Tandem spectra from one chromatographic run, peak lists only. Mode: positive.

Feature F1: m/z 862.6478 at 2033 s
226.9513/42
252.2688/34
264.2677/556
265.2744/177
282.2837/61
490.5047/38
502.4976/190
503.5012/65
520.5079/1000
521.5092/422
522.5144/93
523.5141/34
683.5637/35
746.5073/40
844.6129/43
845.6129/55

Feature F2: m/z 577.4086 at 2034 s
107.9684/452
129.9836/762
133.0822/548
158.9585/452
186.1944/500
213.9472/476
221.1340/333
226.9485/690
264.9265/524
279.1965/452
293.2584/571
309.1818/405
313.2409/452
314.2354/1000
315.2406/452
318.1524/500
352.2922/524
447.2572/452
512.2765/357

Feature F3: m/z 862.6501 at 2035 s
117.0942/34
226.9505/33
253.2691/43
264.2684/584
265.2708/93
266.2694/45
282.2785/88
490.4974/33
502.5009/177
503.5026/79
520.5071/1000
521.5123/379
522.5142/77
538.5063/36
682.5749/31
844.6094/58
845.6064/33

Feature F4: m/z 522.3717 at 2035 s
90.9751/40
104.1081/308
111.0788/35
112.1163/35
121.0970/35
124.9981/54
139.1075/40
155.0077/70
184.0730/1000
184.1222/43
185.0752/57
235.1164/35
256.2615/40
258.1141/49
265.2604/51
339.2870/268
340.2861/97
341.2828/40
352.2851/88
373.9062/37
463.2057/57
504.3440/72

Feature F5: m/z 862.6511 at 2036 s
247.2449/38
252.2677/43
256.2578/34
257.2778/33
264.2678/679
265.2741/80
267.2811/48
282.2784/96
430.9134/36
502.4968/165
503.5020/58
504.5066/44
520.5072/1000
520.7171/34
521.5114/369
522.5139/187
538.5068/66
539.5345/71
682.5727/55
844.6118/135
845.6113/51
846.6256/41

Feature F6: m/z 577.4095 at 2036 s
106.0639/292
133.0852/338
133.1351/446
149.1326/354
179.0722/354
184.0683/292
193.0426/246
226.9474/1000
233.1877/431
261.1380/292
289.1538/246
307.0837/338
315.1667/292
361.2068/338
409.2575/338
428.2885/292
512.2947/261
520.3134/308
541.2630/308
574.1743/231
575.2828/646

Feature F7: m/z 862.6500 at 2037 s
226.9487/30
256.2670/64
264.2684/451
265.2715/116
282.2788/65
490.4938/77
502.4989/180
503.5010/71
504.5120/35
520.5085/1000
521.5118/318
522.5165/97
538.5280/52
682.5768/43
844.6061/57
845.6103/35

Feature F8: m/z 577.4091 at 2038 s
149.1314/356
158.9646/1000
226.9536/711
232.1718/511
253.9688/489
264.2636/934
266.2550/445
293.1971/445
309.1756/356
341.2195/511
366.8243/467
398.7123/556
400.2103/489
574.1959/445

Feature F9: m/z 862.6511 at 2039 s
127.0380/49
247.2401/43
252.2634/69
256.2615/49
264.2678/522
265.2690/102
282.2781/75
283.2882/33
490.5142/51
502.4986/284
503.5048/167
504.5107/37
520.5089/1000
521.5123/382
521.5859/42
522.5136/93
523.5157/62
539.5178/43
682.5558/57
844.6170/97
845.6244/34

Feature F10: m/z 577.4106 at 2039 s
64.9353/525
126.0518/525
151.1545/575
158.9627/1000
184.0725/600
245.1221/575
308.1995/475
310.2762/550
337.1115/575
362.7386/525
390.2952/425
403.1988/500
512.2544/750
575.3155/450
575.4125/375

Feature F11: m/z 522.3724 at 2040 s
95.0861/60
98.9841/62
104.0872/73
104.1062/451
105.1087/109
125.1345/65
155.0093/140
163.1477/73
180.8591/62
184.0737/1000
185.0775/86
197.0866/70
247.2513/60
258.1098/109
264.2681/93
265.2712/109
266.2550/57
298.2605/60
339.2902/588
340.2921/86
394.4562/57
504.3415/91

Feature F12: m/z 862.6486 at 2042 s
184.0819/47
226.9519/31
252.2682/34
253.2711/35
264.2690/631
265.2720/125
282.2754/52
283.2844/31
490.4982/35
491.4899/30
502.5007/147
503.5030/101
504.5087/36
505.5297/34
520.0780/32
520.5076/1000
521.5109/356
522.5187/75
539.5264/30
844.6131/76

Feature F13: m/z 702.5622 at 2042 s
117.0922/73
121.0994/79
184.0720/578
185.0787/111
219.2050/73
226.9533/146
242.0072/89
278.1581/73
279.2713/114
313.2716/76
339.2905/1000
340.2923/600
341.2892/102
362.9273/400
364.2586/635
365.2708/79
430.9118/187
438.2962/114
462.3028/102
561.5222/197
562.5223/95
702.5637/95

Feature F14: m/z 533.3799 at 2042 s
104.1076/1000
105.1100/180
107.0512/172
126.0619/180
133.0801/156
138.0578/180
146.9832/320
158.9643/180
163.1529/156
168.0616/242
179.0697/156
201.9393/156
226.9580/203
264.2709/570
267.1611/164
287.1995/156
327.2897/375
468.2676/187
473.2693/570
474.2651/242
475.2760/266
530.3110/211

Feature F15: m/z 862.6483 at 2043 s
226.9498/35
256.2622/48
264.2682/502
265.2721/176
282.2795/51
491.4926/50
502.4987/226
503.4969/89
504.5126/62
520.5084/1000
521.5124/384
522.5169/116
538.5115/51
682.5672/32
844.6047/90
845.6237/52

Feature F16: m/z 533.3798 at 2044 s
104.1069/589
105.1140/322
126.0514/278
138.0552/645
146.9842/422
158.9575/289
164.9889/256
195.0018/278
203.0085/267
215.0800/244
264.2705/578
265.2212/267
299.9213/256
323.1545/244
327.2907/478
389.3007/267
458.3805/267
471.2794/367
472.2897/467
472.4799/256
473.2651/1000
474.2641/833

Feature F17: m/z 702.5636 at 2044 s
97.0680/44
124.9805/49
184.0736/529
185.0747/42
226.9519/219
239.2346/41
247.2339/60
261.2562/65
264.2695/120
265.2545/69
266.2785/55
293.0747/42
294.9413/62
313.2698/48
339.2893/1000
340.2911/183
362.9256/78
364.2597/185
364.9496/42
439.3070/85
498.9022/51
561.5233/51

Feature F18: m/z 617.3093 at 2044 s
104.1059/820
105.0325/326
105.1099/517
134.0865/213
138.0571/180
144.0833/247
177.0961/416
226.9502/427
292.2109/225
307.1465/213
314.2039/236
443.3248/225
450.7861/236
555.3757/1000
556.3803/652
573.2390/213
603.3897/236
614.4616/281

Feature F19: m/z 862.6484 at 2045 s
256.2666/43
264.2692/665
265.2719/86
282.2775/127
490.4993/48
502.4977/115
503.5021/67
504.5080/53
520.5087/1000
521.5119/519
522.5178/162
686.5862/41
844.6052/64
845.6203/36
845.6369/32

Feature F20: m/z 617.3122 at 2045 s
89.0625/232
104.1064/1000
133.0903/305
134.9997/200
143.9727/221
171.1382/211
177.0928/305
194.0340/221
199.1463/242
221.1105/211
226.9517/221
232.0144/211
250.2535/242
273.1605/389
283.0250/232
399.1646/221
439.2362/263
447.2180/232
516.1768/232
555.3739/253
556.3841/600
557.3790/442

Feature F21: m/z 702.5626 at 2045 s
108.0821/66
137.1355/64
158.9671/168
184.0727/577
185.0731/120
226.9502/130
294.9323/64
308.2869/90
313.2730/114
314.2738/98
339.2913/1000
340.2935/160
341.2972/130
362.9236/197
364.2616/521
365.2677/138
390.2679/80
390.3055/72
430.9162/149
498.9056/96
561.5217/237
562.5251/117

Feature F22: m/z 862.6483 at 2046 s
252.2650/85
264.2682/300
265.2718/98
282.2775/56
502.5000/213
503.5016/35
520.5079/1000
521.5114/312
522.5163/95
538.5195/33
844.6230/37

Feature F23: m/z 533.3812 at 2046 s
104.1069/1000
129.0674/193
135.1152/211
138.0544/184
158.9672/184
165.0886/184
168.0639/298
184.0738/211
226.9471/342
252.2679/202
253.2742/193
264.2722/824
277.2132/175
320.2637/202
327.2941/254
349.2727/193
363.1820/193
389.3037/175
471.2791/395
472.2863/211
473.2582/517
474.2668/281

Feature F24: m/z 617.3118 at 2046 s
104.1065/1000
105.0346/214
111.0454/188
121.0665/241
126.0608/223
146.9823/196
161.1403/196
177.0891/741
184.0711/188
214.9489/214
226.9536/357
239.0963/205
250.9239/214
264.2690/545
278.2243/188
303.0974/188
352.2888/188
362.9206/188
555.3788/768
556.3928/223
606.8671/223
615.2808/268

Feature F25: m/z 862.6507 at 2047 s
264.2689/383
265.2736/101
282.2799/90
491.5003/30
502.4999/145
503.5002/92
520.5087/1000
521.5135/459
522.5209/129
682.5629/39
844.6091/32

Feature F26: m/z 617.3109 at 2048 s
104.1076/666
138.0567/296
170.0347/309
177.0903/740
178.0984/284
186.0861/284
226.9532/407
253.1301/321
289.9316/272
295.1559/284
320.0812/346
345.1348/407
350.2208/284
399.1720/370
400.1669/272
439.2201/358
495.2512/383
555.3723/1000
556.3804/543
614.4510/383
615.3647/296
615.4629/457

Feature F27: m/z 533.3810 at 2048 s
104.1077/1000
125.0427/184
126.0563/553
138.0568/298
139.0537/219
146.9786/404
147.9832/184
158.9697/360
195.0058/184
226.9541/184
264.2700/298
265.2699/202
266.2876/184
282.2881/202
335.9993/193
344.2120/211
471.2829/483
472.2947/263
473.2615/307
474.2698/281
475.2651/254
521.5070/325

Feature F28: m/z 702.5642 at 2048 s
109.1014/123
135.1176/68
158.9630/94
163.1504/57
165.1627/64
181.1615/53
184.0735/1000
185.0761/92
226.9498/308
261.2538/64
264.2672/70
265.2492/158
266.2829/70
279.2689/204
294.9402/68
308.2903/101
313.2708/134
339.2889/895
340.2949/226
362.9278/121
364.2647/154
561.5226/103

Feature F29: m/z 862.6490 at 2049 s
264.2675/548
265.2704/76
282.2767/39
502.5015/128
503.5074/73
504.5019/56
520.5060/1000
521.5100/506
522.5071/82
523.5217/77
538.5175/35
683.5612/36
844.6049/84

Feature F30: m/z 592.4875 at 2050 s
93.9323/78
101.0610/78
104.0365/69
104.1081/1000
105.0346/127
105.1115/75
126.0005/72
132.0043/85
133.0892/95
147.0689/69
148.9385/85
177.0926/157
184.0724/549
185.0813/69
199.0986/72
201.1094/101
251.1570/75
273.1723/137
299.9110/72
503.2119/131
509.2757/75
519.4478/72

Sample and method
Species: Homo sapiens
Mass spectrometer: maXis
Run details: method: maXis instrument, HPLC; material: sputum; clinical group: cystic fibrosis
Project: CF sputum HPLC CF v non-CF maxis
